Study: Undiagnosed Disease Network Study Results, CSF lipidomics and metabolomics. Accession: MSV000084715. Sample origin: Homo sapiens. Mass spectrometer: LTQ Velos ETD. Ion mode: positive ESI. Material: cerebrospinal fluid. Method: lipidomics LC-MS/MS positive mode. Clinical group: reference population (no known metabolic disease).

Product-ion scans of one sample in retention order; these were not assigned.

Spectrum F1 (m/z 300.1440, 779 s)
100.035 23
107.991 7
166.191 4
167.987 5
171.160 11
198.064 9
212.248 4
229.227 5
232.038 8
240.117 56
240.989 17
244.078 17
244.954 3
256.028 7
263.939 9
269.306 29
271.222 12
282.242 94
283.143 100

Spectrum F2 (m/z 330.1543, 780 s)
130.136 6
145.113 20
148.125 4
186.154 100
187.168 7
203.156 4
207.158 36
213.119 6
220.232 4
237.249 8
245.039 6
252.058 5
254.244 5
255.167 6
256.201 17
258.238 18
268.329 47
270.263 56
270.987 16
271.998 15
274.285 6
281.205 6
287.154 8
294.314 7
302.314 4
311.226 22
312.239 53
313.213 23

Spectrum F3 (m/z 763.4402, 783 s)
120.966 4
184.074 3
313.117 5
369.182 6
374.207 3
390.306 3
391.224 6
439.127 43
440.125 2
495.190 69
496.191 3
523.322 4
579.380 100
580.384 8
705.389 13
763.436 80

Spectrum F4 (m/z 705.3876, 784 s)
147.117 3
179.047 2
181.026 14
195.042 3
209.058 2
283.110 4
313.120 25
369.183 26
370.186 3
383.066 2
391.225 27
392.228 3
439.129 68
440.132 7
495.191 70
496.194 8
523.319 4
579.381 100
580.385 20

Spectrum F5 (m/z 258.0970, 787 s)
81.052 3
114.017 2
138.121 4
139.091 13
142.148 11
152.165 2
155.834 7
168.167 8
180.232 3
183.198 15
186.189 7
193.227 3
195.017 9
197.126 3
198.096 14
199.093 8
200.010 33
201.003 34
212.974 7
214.254 7
217.961 7
222.987 7
230.232 3
239.067 9
240.176 47
241.177 100

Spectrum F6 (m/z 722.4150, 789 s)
112.903 21
133.086 100
155.817 20
159.883 20
177.110 26
247.205 57
291.231 97
339.718 26
361.892 21
420.018 25
514.400 21
603.959 23

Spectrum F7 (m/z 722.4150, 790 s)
637.157 3
664.755 3
686.198 2
687.066 2
704.516 6
705.447 100
722.423 27

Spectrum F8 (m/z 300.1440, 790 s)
80.973 4
151.132 16
156.940 20
163.188 9
168.009 5
170.975 5
208.071 19
211.177 11
215.233 17
240.156 24
241.124 15
242.036 10
256.905 18
258.999 10
263.797 4
282.272 92
283.263 100

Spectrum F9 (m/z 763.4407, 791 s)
121.834 4
172.927 4
267.750 4
351.786 5
369.181 7
391.222 7
415.978 4
436.125 4
439.128 27
495.190 61
523.315 4
524.569 4
579.381 100
640.439 4
705.389 15
763.437 70

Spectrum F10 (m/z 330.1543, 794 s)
121.140 3
135.044 6
139.179 3
145.151 20
186.064 100
187.120 3
207.035 12
213.124 8
220.229 4
228.183 3
237.200 6
254.251 7
256.223 6
258.125 25
268.272 26
269.302 12
270.229 40
271.027 17
271.990 8
272.979 10
286.161 5
286.963 3
288.200 5
294.068 4
295.133 3
311.323 23
312.188 29
313.139 22

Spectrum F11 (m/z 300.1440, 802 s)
93.033 8
97.112 11
124.036 9
132.141 9
155.031 9
175.125 8
182.143 10
206.194 7
212.021 12
214.938 3
216.201 12
226.280 8
241.225 13
242.072 16
258.180 3
258.961 18
263.116 7
264.055 7
270.994 4
282.258 55
283.270 100

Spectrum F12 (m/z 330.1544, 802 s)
128.969 1
130.011 2
145.116 8
149.034 1
171.145 2
186.010 23
187.194 1
207.176 7
213.174 1
226.017 1
238.233 1
245.205 1
252.047 2
256.241 3
258.051 7
268.293 10
269.227 4
270.242 10
272.225 5
272.991 2
274.148 2
277.133 2
286.231 2
294.037 1
311.366 7
312.190 9
313.156 5
330.154 100

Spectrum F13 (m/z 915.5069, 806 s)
511.233 12
525.227 52
825.343 100
915.518 3

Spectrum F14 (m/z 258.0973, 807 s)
81.078 7
95.116 3
117.057 7
146.168 4
158.998 4
166.131 4
168.188 13
175.058 6
183.081 14
184.142 7
185.063 3
186.187 20
197.134 8
198.114 44
199.068 22
200.014 19
201.154 11
212.067 10
213.000 5
216.239 3
217.078 9
219.964 12
222.254 11
229.135 8
230.278 8
236.764 28
240.093 75
241.112 100

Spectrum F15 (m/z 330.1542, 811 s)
130.125 17
145.054 28
148.114 5
149.164 6
186.046 100
207.196 23
209.080 6
216.254 5
226.990 5
237.196 13
238.284 19
250.085 4
253.894 4
255.204 15
256.127 16
258.078 25
270.236 41
270.957 7
272.066 33
272.995 7
274.219 4
285.165 5
292.112 4
294.168 5
302.067 4
311.280 37
312.232 66
313.253 34

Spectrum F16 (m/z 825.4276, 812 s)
93.898 6
109.024 6
147.934 6
204.118 6
207.238 7
213.843 6
216.121 10
256.222 6
317.073 6
345.793 6
400.784 6
401.071 6
425.227 100
450.350 7
511.263 75
525.272 7
525.328 7
676.923 7
825.415 9

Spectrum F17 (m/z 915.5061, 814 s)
511.260 15
525.260 49
825.408 100

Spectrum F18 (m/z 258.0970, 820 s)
58.923 11
84.999 5
111.090 9
112.003 13
131.167 6
158.166 13
163.162 21
167.165 17
167.951 27
172.061 40
183.121 35
186.213 15
198.060 100
199.127 42
200.084 77
201.184 34
202.139 25
210.133 8
213.272 13
215.099 10
216.026 25
220.170 6
221.976 7
223.183 8
230.251 15
234.993 21
239.259 9
241.208 94

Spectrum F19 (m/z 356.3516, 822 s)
100.130 33
283.275 100

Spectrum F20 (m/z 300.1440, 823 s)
81.025 3
93.036 5
161.044 13
179.879 3
199.193 14
208.191 3
223.135 7
225.280 2
226.212 3
229.161 3
229.878 5
232.218 8
240.290 14
240.909 10
242.038 3
243.065 21
258.103 2
258.965 7
264.103 10
270.131 4
272.288 3
282.019 83
283.289 100
283.917 18

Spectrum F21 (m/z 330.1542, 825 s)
73.083 3
98.128 4
130.082 6
145.122 28
148.061 4
186.100 100
192.036 3
198.254 3
207.167 21
227.269 5
238.266 11
240.196 5
255.245 7
256.321 9
258.151 21
262.213 4
268.132 33
269.140 12
270.273 52
271.179 6
272.235 22
273.299 4
287.287 6
288.213 5
294.099 10
311.368 14
312.306 42
313.176 28

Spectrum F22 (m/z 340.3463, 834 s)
97.093 3
125.086 3
136.122 2
142.118 2
149.091 2
164.144 3
170.164 2
171.181 2
178.213 3
185.201 2
198.252 2
212.154 2
213.176 5
226.191 2
227.194 3
241.220 4
255.200 4
256.274 2
269.301 3
270.208 3
283.327 4
284.337 3
303.315 4
304.289 54
305.302 40
321.378 4
322.310 100
323.306 77

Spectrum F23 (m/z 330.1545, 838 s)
111.099 3
145.185 21
155.180 6
157.163 3
158.095 3
186.111 100
189.177 4
207.032 21
213.257 4
215.117 3
226.126 3
237.278 12
238.220 14
255.293 12
256.215 15
258.156 14
268.300 52
270.239 55
271.224 6
272.209 10
272.922 3
274.295 6
287.251 4
289.044 3
294.092 7
311.360 16
312.266 38
313.216 24

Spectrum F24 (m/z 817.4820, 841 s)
264.962 3
282.948 100
535.440 32
547.175 2
557.411 29
575.427 5
799.472 3

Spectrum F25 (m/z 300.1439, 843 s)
81.067 4
93.045 9
160.036 3
161.079 10
163.129 14
178.966 27
186.146 5
199.103 6
203.007 10
232.219 5
237.060 13
240.098 17
241.116 44
241.936 5
245.088 12
253.961 11
254.994 3
257.063 5
258.265 6
261.923 4
264.188 17
274.194 13
279.771 7
281.322 9
282.172 38
283.213 100

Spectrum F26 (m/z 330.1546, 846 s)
73.102 10
145.174 35
148.074 3
159.166 3
166.182 3
186.053 100
197.224 3
207.206 31
213.051 5
217.175 5
237.236 18
238.275 17
248.136 4
255.177 13
258.099 26
267.290 5
268.300 39
270.311 59
271.157 4
272.187 13
273.124 8
274.184 3
288.105 6
291.947 4
294.056 5
311.171 20
312.299 36
313.175 5

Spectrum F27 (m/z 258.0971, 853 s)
109.113 10
128.084 3
131.109 8
146.171 5
151.192 12
155.040 8
167.926 6
177.132 7
183.231 60
189.995 21
198.166 67
199.112 42
199.892 57
201.168 58
202.132 15
214.178 30
214.944 16
216.041 28
217.013 6
220.045 13
222.168 26
230.106 6
239.276 8
240.263 100
241.070 68

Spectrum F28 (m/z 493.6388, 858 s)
156.118 16
174.119 100
175.162 5
437.193 3
475.579 22
476.519 3

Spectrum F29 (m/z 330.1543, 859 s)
129.966 12
145.122 31
186.017 100
195.209 4
200.193 5
207.128 22
215.170 4
217.189 7
219.107 8
227.045 4
231.283 8
232.192 4
238.221 4
250.786 4
255.296 10
258.141 24
268.241 47
270.193 60
270.999 8
272.163 15
273.122 6
274.055 5
286.973 5
291.864 4
294.056 10
295.119 4
312.302 32
313.296 28

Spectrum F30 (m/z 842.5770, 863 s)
287.088 13
288.043 46
358.284 38
413.103 7
528.009 17
589.456 11
617.124 23
648.667 41
666.400 100
708.100 11
726.194 34
758.241 9
768.179 19
779.253 36
782.207 42
783.152 25
784.320 63
785.010 9
786.451 29
799.154 15
806.275 49
807.357 58
819.955 12
825.407 70
